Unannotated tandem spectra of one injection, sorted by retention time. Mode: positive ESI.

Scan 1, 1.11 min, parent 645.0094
340.1109, 30 / 366.8517, 24 / 384.7289, 24 / 404.9603, 45 / 428.7872, 37 / 457.1527, 54 / 474.7337, 41 / 490.9083, 23 / 497.1369, 34 / 541.5027, 42 /
547.1138, 27 / 569.9024, 28 / 579.8737, 31 / 645.0097, 100

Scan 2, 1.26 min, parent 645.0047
140.0457, 39 / 158.9723, 46 / 212.8642, 30 / 249.8718, 33 / 318.9113, 27 / 438.2952, 31 / 480.9974, 30 / 482.1334, 28 / 505.8260, 24 / 543.7988, 51 /
578.3245, 52 / 584.0024, 51 / 584.8831, 30 / 602.0303, 33 / 642.5052, 43 / 645.0066, 100

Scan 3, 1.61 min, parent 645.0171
246.9160, 13 / 381.0162, 13 / 391.0832, 11 / 404.7337, 14 / 460.9626, 10 / 464.9371, 11 / 468.7730, 11 / 475.1497, 8 / 489.8992, 11 / 517.1385, 14 /
539.9866, 17 / 607.1118, 9 / 641.3718, 11 / 643.2146, 8 / 645.0093, 100

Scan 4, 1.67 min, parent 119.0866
91.0499, 32 / 119.0882, 100

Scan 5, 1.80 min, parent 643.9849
132.9839, 63 / 287.9416, 75 / 291.9097, 49 / 317.1741, 41 / 365.9448, 59 / 374.8088, 67 / 420.8231, 65 / 432.8283, 53 / 458.7682, 67 / 482.8644, 69 /
508.9938, 33 / 510.9049, 43 / 535.7047, 47 / 573.7908, 35 / 600.7540, 49 / 602.0258, 100 / 624.2712, 43 / 641.5125, 100 / 641.9974, 67

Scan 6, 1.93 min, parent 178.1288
74.9307, 26 / 101.0053, 42 / 119.0467, 100 / 128.9460, 42 / 149.0117, 38 / 160.0771, 37

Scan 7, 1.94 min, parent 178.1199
84.9579, 7 / 101.0015, 7 / 118.9934, 11 / 119.0522, 17 / 128.9479, 9 / 140.0301, 7 / 146.0011, 9 / 149.0125, 12 / 150.0150, 10 / 152.9980, 6 /
154.9919, 6 / 158.0154, 10 / 174.9890, 5 / 178.1221, 100

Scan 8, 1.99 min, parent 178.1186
91.0532, 24 / 101.0032, 21 / 119.0476, 100 / 130.9972, 30 / 149.0095, 20 / 158.9645, 34 / 175.0292, 34

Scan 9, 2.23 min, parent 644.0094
176.0638, 8 / 193.0127, 8 / 304.9332, 10 / 305.8095, 5 / 319.0575, 9 / 394.2115, 7 / 414.7430, 6 / 420.8812, 6 / 444.8609, 5 / 460.8268, 5 /
473.9758, 11 / 487.8889, 6 / 498.4058, 11 / 500.8350, 8 / 538.8693, 9 / 552.9553, 8 / 565.0359, 5 / 567.7773, 9 / 570.2850, 8 / 574.4702, 11 /
580.8986, 5 / 586.9255, 6 / 602.0265, 6 / 606.9034, 7 / 641.0156, 8 / 644.0068, 100

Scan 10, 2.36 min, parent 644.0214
159.1165, 9 / 194.9956, 9 / 244.8910, 7 / 278.0523, 7 / 286.0108, 11 / 306.9395, 6 / 317.1346, 5 / 360.9144, 10 / 437.0297, 13 / 462.0952, 6 /
479.9955, 8 / 486.9579, 10 / 562.9993, 6 / 581.4775, 12 / 601.0603, 9 / 602.0105, 8 / 603.0875, 8 / 604.6782, 6 / 622.0180, 7 / 640.9445, 8 /
641.0073, 10 / 641.4903, 15 / 644.0122, 100

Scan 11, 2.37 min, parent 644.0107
164.9194, 6 / 279.1307, 7 / 279.9283, 5 / 290.9918, 8 / 317.1872, 4 / 356.8331, 7 / 430.9868, 5 / 470.9081, 5 / 478.8707, 6 / 484.8306, 4 /
497.7276, 10 / 524.6127, 5 / 525.4306, 6 / 526.0383, 4 / 527.4815, 6 / 542.3396, 8 / 552.8333, 4 / 587.8710, 5 / 599.2067, 6 / 600.9147, 5 /
601.9563, 6 / 614.8434, 5 / 621.8998, 8 / 644.0129, 100

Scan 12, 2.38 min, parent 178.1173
84.9602, 55 / 91.0573, 43 / 116.0644, 50 / 117.0651, 43 / 119.0532, 86 / 149.0111, 45 / 152.0204, 34 / 155.9729, 100

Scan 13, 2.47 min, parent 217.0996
124.9923, 10 / 131.0044, 10 / 177.0841, 9 / 189.0857, 9 / 195.0007, 8 / 197.1402, 14 / 197.9574, 14 / 215.0007, 7 / 217.1026, 100

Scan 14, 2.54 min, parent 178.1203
119.0526, 12 / 120.0481, 5 / 136.9265, 7 / 141.9266, 6 / 143.9744, 5 / 148.0193, 5 / 148.0597, 7 / 150.0128, 7 / 154.9418, 5 / 167.0206, 25 /
178.1224, 100

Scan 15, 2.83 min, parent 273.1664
125.0286, 4 / 135.1148, 5 / 141.9533, 13 / 167.0050, 7 / 174.9000, 4 / 178.9761, 8 / 195.1314, 6 / 203.0538, 6 / 210.9437, 7 / 215.0140, 6 /
224.9459, 5 / 268.9741, 5 / 271.1491, 4 / 273.1637, 100

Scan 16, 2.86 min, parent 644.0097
317.8154, 5 / 331.9845, 11 / 360.9181, 7 / 380.9082, 5 / 486.9889, 12 / 504.9424, 7 / 529.1193, 9 / 531.2792, 6 / 544.8996, 7 / 572.8350, 7 /
591.0091, 6 / 640.9805, 8 / 644.0125, 100

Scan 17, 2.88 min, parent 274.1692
79.0186, 41 / 99.1147, 70 / 112.9922, 52 / 164.9242, 52 / 194.9382, 56 / 210.9489, 100 / 213.1436, 31 / 218.1053, 37 / 223.0040, 35 / 238.8988, 74

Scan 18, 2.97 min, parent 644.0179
183.1373, 49 / 198.9964, 54 / 209.0831, 54 / 331.9278, 46 / 360.0193, 80 / 360.9138, 90 / 364.8575, 51 / 380.9712, 49 / 383.0144, 44 / 391.0726, 54 /
466.0206, 56 / 494.7119, 51 / 519.0975, 59 / 582.8104, 88 / 614.7878, 49 / 622.0321, 76 / 631.3249, 51 / 641.0057, 100

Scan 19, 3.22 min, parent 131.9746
86.0970, 100 / 106.0256, 13 / 108.9153, 8 / 118.9810, 8 / 122.0151, 21

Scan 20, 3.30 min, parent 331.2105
132.9826, 5 / 135.0065, 5 / 150.1357, 4 / 171.0135, 3 / 211.1713, 2 / 215.0960, 4 / 224.9349, 5 / 231.0968, 3 / 274.1350, 3 / 281.0721, 3 /
301.0992, 3 / 313.0601, 4 / 318.9748, 4 / 322.0704, 3 / 327.7886, 2 / 329.1918, 14 / 331.2087, 100

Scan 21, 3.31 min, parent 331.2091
117.0713, 2 / 149.1239, 2 / 169.9798, 2 / 194.0656, 2 / 212.9159, 4 / 219.1021, 2 / 225.0847, 3 / 227.1984, 4 / 228.9700, 2 / 256.9704, 2 /
265.9589, 3 / 269.1790, 4 / 281.9662, 2 / 285.3418, 3 / 298.9426, 2 / 313.1141, 3 / 329.0704, 3 / 329.1941, 12 / 331.2071, 100

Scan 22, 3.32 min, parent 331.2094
141.0725, 4 / 164.9314, 3 / 210.9888, 4 / 231.0112, 2 / 232.9992, 3 / 248.1379, 2 / 251.0455, 4 / 252.9543, 4 / 262.9334, 3 / 263.0529, 3 /
265.7469, 4 / 283.9070, 2 / 284.9271, 2 / 286.0582, 5 / 289.9561, 3 / 307.2194, 3 / 314.0995, 2 / 317.0242, 6 / 327.1519, 3 / 329.1940, 12 /
331.2094, 100

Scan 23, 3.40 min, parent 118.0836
76.9301, 5 / 91.0518, 11 / 92.0609, 7 / 100.0270, 6 / 118.0864, 100

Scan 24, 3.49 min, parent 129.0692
110.0094, 11 / 129.0704, 100

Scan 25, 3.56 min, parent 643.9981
155.0632, 10 / 219.1176, 14 / 281.0179, 8 / 282.8479, 9 / 322.0184, 7 / 355.0474, 10 / 431.0976, 10 / 431.1766, 10 / 435.8540, 8 / 448.8941, 12 /
490.8957, 9 / 504.0879, 9 / 517.3038, 12 / 522.9752, 8 / 533.7834, 11 / 555.0132, 7 / 558.6948, 8 / 564.7924, 8 / 567.2169, 8 / 568.8957, 7 /
582.7938, 9 / 604.0422, 8 / 605.0819, 12 / 621.9788, 8 / 622.8975, 8 / 641.0104, 7 / 641.4990, 10 / 644.0071, 100

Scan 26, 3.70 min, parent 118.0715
104.9581, 42 / 106.0226, 27 / 115.0531, 100

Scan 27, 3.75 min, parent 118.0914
115.0531, 100 / 116.0581, 49 / 116.0811, 49

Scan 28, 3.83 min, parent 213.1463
84.0177, 8 / 117.0546, 9 / 125.9876, 7 / 131.0003, 6 / 135.1152, 7 / 150.8967, 6 / 151.0926, 7 / 155.0576, 7 / 161.0970, 5 / 165.9994, 5 /
171.0830, 11 / 176.9971, 9 / 181.0809, 6 / 194.1134, 7 / 195.1339, 17 / 213.1472, 100

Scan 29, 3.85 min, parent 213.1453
84.9596, 7 / 125.9835, 9 / 131.9293, 9 / 134.0893, 7 / 140.9157, 8 / 143.9917, 6 / 159.9271, 6 / 160.0858, 8 / 181.1004, 7 / 183.1366, 4 /
194.9539, 4 / 195.1216, 13 / 200.1043, 10 / 201.8736, 6 / 213.1442, 100

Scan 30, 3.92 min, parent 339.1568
80.9446, 8 / 112.9922, 9 / 171.1316, 8 / 194.9809, 7 / 211.0188, 14 / 213.9256, 6 / 229.1197, 8 / 257.0439, 16 / 263.0235, 6 / 271.1104, 9 /
274.1331, 10 / 279.0493, 6 / 282.9689, 11 / 283.1155, 14 / 290.0734, 7 / 294.9561, 12 / 296.9812, 9 / 319.2161, 6 / 339.1550, 100

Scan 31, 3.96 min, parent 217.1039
91.0414, 10 / 108.0460, 14 / 125.0204, 7 / 160.9602, 7 / 174.9549, 9 / 195.0237, 9 / 208.2072, 12 / 217.1026, 100

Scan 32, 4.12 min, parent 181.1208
84.9538, 7 / 111.9660, 5 / 123.1188, 7 / 126.0419, 7 / 135.1196, 8 / 139.0769, 11 / 144.9194, 7 / 145.0977, 6 / 163.1131, 20 / 165.1641, 6 /
181.1226, 100

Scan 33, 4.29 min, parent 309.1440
117.0950, 52 / 123.0819, 37 / 130.0520, 48 / 151.0952, 46 / 171.1122, 50 / 180.1046, 52 / 214.8754, 65 / 215.0603, 31 / 222.9424, 38 / 229.0931, 52 /
235.9329, 60 / 239.0399, 46 / 249.1811, 56 / 250.1277, 50 / 262.0523, 100 / 271.0727, 54 / 271.2090, 52 / 292.2357, 71 / 293.0472, 50 / 299.9727, 35 /
304.0105, 46 / 307.1351, 52 / 307.2142, 42

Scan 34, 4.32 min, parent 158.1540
97.0642, 5 / 106.9898, 6 / 112.0721, 11 / 115.9616, 12 / 116.1036, 7 / 117.9616, 7 / 129.0686, 6 / 133.0155, 10 / 158.1521, 100

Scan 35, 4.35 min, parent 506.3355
99.9870, 14 / 169.0002, 12 / 178.9969, 12 / 225.0013, 15 / 266.9966, 22 / 326.9994, 12 / 342.1516, 13 / 415.1035, 13 / 415.8499, 11 / 448.9898, 11 /
464.7804, 15 / 467.0711, 11 / 467.1252, 9 / 471.1506, 17 / 488.9506, 13 / 496.9721, 16 / 497.1297, 16 / 503.2792, 23 / 503.9366, 11 / 506.3353, 100

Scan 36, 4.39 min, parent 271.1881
109.1021, 6 / 121.0607, 13 / 191.1755, 5 / 271.1891, 100

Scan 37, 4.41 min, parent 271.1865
128.0691, 6 / 136.9274, 7 / 163.0955, 8 / 197.9897, 9 / 214.1054, 7 / 245.1357, 8 / 246.9850, 7 / 253.1165, 6 / 255.1651, 7 / 258.0162, 10 /
266.9999, 7 / 271.1875, 100

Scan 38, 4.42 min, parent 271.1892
91.0547, 9 / 134.0144, 8 / 135.0004, 8 / 194.9944, 8 / 210.9624, 9 / 215.0925, 7 / 228.9632, 10 / 236.9906, 14 / 255.1886, 6 / 265.0991, 6 /
265.7446, 5 / 268.9421, 9 / 271.1868, 100

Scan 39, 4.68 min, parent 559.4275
99.0803, 33 / 102.9751, 26 / 115.0756, 29 / 117.0930, 100 / 159.0981, 20 / 175.1306, 66 / 181.1207, 20 / 214.8739, 17 / 231.8128, 17 / 233.1742, 60 /
234.1806, 21 / 249.8148, 15 / 250.9344, 29 / 278.9303, 24 / 291.2193, 17 / 294.1979, 15 / 305.1411, 15 / 310.2473, 23 / 346.9722, 15 / 393.9051, 15 /
407.2970, 15 / 465.0414, 19 / 469.5692, 17 / 486.8466, 29 / 510.8874, 19 / 541.3937, 71 / 555.1334, 17 / 557.1973, 35

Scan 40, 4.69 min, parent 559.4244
117.0899, 93 / 118.0951, 15 / 139.1562, 13 / 166.0609, 9 / 175.1103, 15 / 175.1329, 21 / 184.9420, 9 / 233.1714, 21 / 234.1689, 10 / 251.1851, 16 /
291.2248, 10 / 303.0751, 13 / 305.8858, 14 / 309.2246, 11 / 349.2565, 23 / 367.2649, 18 / 379.0790, 10 / 383.0323, 10 / 443.9836, 13 / 483.3484, 11 /
485.0209, 14 / 539.0064, 17 / 539.6061, 10 / 541.3929, 100 / 542.3991, 36 / 553.2230, 9 / 557.0110, 13 / 559.4205, 33

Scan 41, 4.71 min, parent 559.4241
115.0763, 26 / 117.0890, 60 / 154.1237, 16 / 175.1302, 100 / 209.0015, 16 / 233.1746, 60 / 235.1749, 19 / 253.0421, 18 / 291.2212, 29 / 349.2685, 23 /
367.2776, 28 / 399.2585, 18 / 423.1098, 17 / 429.2297, 16 / 460.8399, 18 / 462.0631, 20 / 464.9078, 17 / 467.9846, 15 / 485.0053, 16 / 502.7203, 24 /
506.2857, 20 / 506.3412, 21 / 511.0199, 24 / 539.0287, 17 / 541.3882, 91 / 542.3903, 45 / 549.3636, 17 / 559.4193, 39

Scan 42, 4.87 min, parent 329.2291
82.9451, 10 / 98.9833, 8 / 103.0369, 7 / 128.9913, 11 / 129.0505, 8 / 180.9793, 11 / 253.9944, 7 / 259.0065, 6 / 259.1072, 5 / 263.1359, 8 /
281.9088, 9 / 287.0406, 6 / 327.2123, 9 / 329.2265, 100

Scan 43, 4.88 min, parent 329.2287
95.0181, 8 / 98.9870, 23 / 139.0134, 6 / 170.1223, 14 / 176.9891, 10 / 178.0960, 8 / 199.0824, 7 / 221.0132, 7 / 231.1349, 7 / 245.1538, 8 /
251.1143, 12 / 252.1041, 13 / 252.9807, 10 / 262.1242, 9 / 266.0045, 10 / 267.1146, 5 / 267.2344, 8 / 271.9113, 7 / 285.1378, 6 / 293.1356, 12 /
294.2459, 7 / 295.1881, 16 / 310.3168, 6 / 327.2187, 24 / 329.2295, 100

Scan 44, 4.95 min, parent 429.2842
117.0682, 6 / 196.9128, 7 / 205.0389, 8 / 217.0844, 5 / 232.9423, 6 / 249.0644, 7 / 250.9772, 7 / 256.8935, 6 / 267.1176, 11 / 274.1450, 13 /
286.0771, 8 / 314.9868, 7 / 336.1673, 4 / 336.9439, 6 / 373.2331, 10 / 380.0100, 6 / 394.4048, 8 / 408.0403, 5 / 429.2795, 100

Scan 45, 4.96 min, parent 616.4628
117.0893, 28 / 175.1241, 14 / 189.0905, 10 / 189.1244, 10 / 228.9708, 12 / 233.1750, 13 / 238.0355, 11 / 245.9403, 24 / 246.9204, 39 / 248.9146, 12 /
252.9322, 12 / 264.9355, 10 / 274.9310, 13 / 287.9547, 14 / 289.9391, 19 / 290.9258, 14 / 291.9351, 11 / 329.9581, 15 / 331.9525, 14 / 349.9606, 20 /
351.9606, 12 / 371.9666, 13 / 393.9657, 15 / 413.9574, 15 / 455.9857, 11 / 540.0001, 32 / 599.4348, 33 / 616.4563, 100

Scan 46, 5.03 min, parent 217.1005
100.9922, 5 / 116.0005, 5 / 118.0679, 6 / 148.9995, 10 / 151.9627, 8 / 153.1273, 5 / 167.0236, 6 / 170.9621, 8 / 173.0976, 7 / 177.0055, 11 /
181.1007, 8 / 182.9941, 6 / 183.0833, 7 / 185.0724, 23 / 211.9773, 9 / 215.0865, 8 / 217.1044, 100

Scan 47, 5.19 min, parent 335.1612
112.0828, 4 / 115.9576, 4 / 121.0979, 5 / 129.1008, 4 / 135.0633, 5 / 143.1031, 9 / 151.0909, 6 / 167.0214, 4 / 195.1192, 4 / 217.1473, 3 /
221.1250, 7 / 269.0543, 4 / 278.8875, 5 / 285.9853, 8 / 296.2223, 7 / 299.8941, 5 / 301.0533, 5 / 312.8559, 4 / 313.9641, 3 / 314.9099, 4 /
335.1632, 100

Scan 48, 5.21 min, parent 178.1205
91.0567, 10 / 119.0498, 29 / 150.0195, 8 / 154.9373, 7 / 167.0156, 8 / 178.1225, 100

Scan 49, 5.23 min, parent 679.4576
118.9927, 4 / 144.9293, 6 / 148.9770, 7 / 249.1069, 4 / 298.8485, 6 / 309.0167, 6 / 344.9681, 5 / 349.1689, 7 / 389.0390, 5 / 399.1458, 4 /
405.0059, 3 / 440.9450, 4 / 506.3387, 4 / 523.8857, 5 / 531.0963, 4 / 544.6965, 6 / 549.0106, 5 / 566.0097, 4 / 568.0937, 3 / 576.3662, 7 /
613.0148, 4 / 613.9833, 5 / 621.3886, 6 / 639.8382, 4 / 663.4171, 5 / 676.4775, 8 / 679.4658, 100

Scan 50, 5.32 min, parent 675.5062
87.0443, 65 / 103.0736, 60 / 117.0928, 100 / 175.1349, 94 / 191.0228, 54 / 233.1684, 35 / 291.2346, 58 / 313.0248, 37 / 334.1688, 75 / 336.1799, 69 /
350.2701, 63 / 378.9917, 75 / 440.8531, 62 / 447.2664, 62 / 484.3362, 37 / 500.9583, 33 / 505.3299, 35 / 534.5415, 37 / 587.5177, 62 / 595.1232, 44 /
597.0916, 38 / 630.9808, 38 / 640.0172, 44 / 644.7761, 37 / 645.8930, 50 / 657.4301, 50 / 657.4836, 75 / 673.9058, 40

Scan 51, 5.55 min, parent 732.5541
99.0785, 39 / 167.0272, 25 / 175.1333, 100 / 176.1318, 32 / 177.9879, 37 / 185.0780, 54 / 224.9677, 29 / 278.9762, 32 / 287.9518, 24 / 288.0453, 33 /
291.2252, 51 / 307.2021, 33 / 352.9409, 29 / 452.9234, 23 / 506.9938, 23 / 515.0027, 25 / 539.2256, 29 / 541.4211, 30 / 601.0467, 23 / 603.1725, 33 /
638.5146, 30 / 653.3119, 27 / 691.0276, 22 / 703.4000, 35 / 715.4541, 25 / 715.5240, 56 / 716.4191, 25

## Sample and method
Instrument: maXis
Study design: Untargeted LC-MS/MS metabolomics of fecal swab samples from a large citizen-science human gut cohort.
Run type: blank
Project: AmericanGut3K dataset
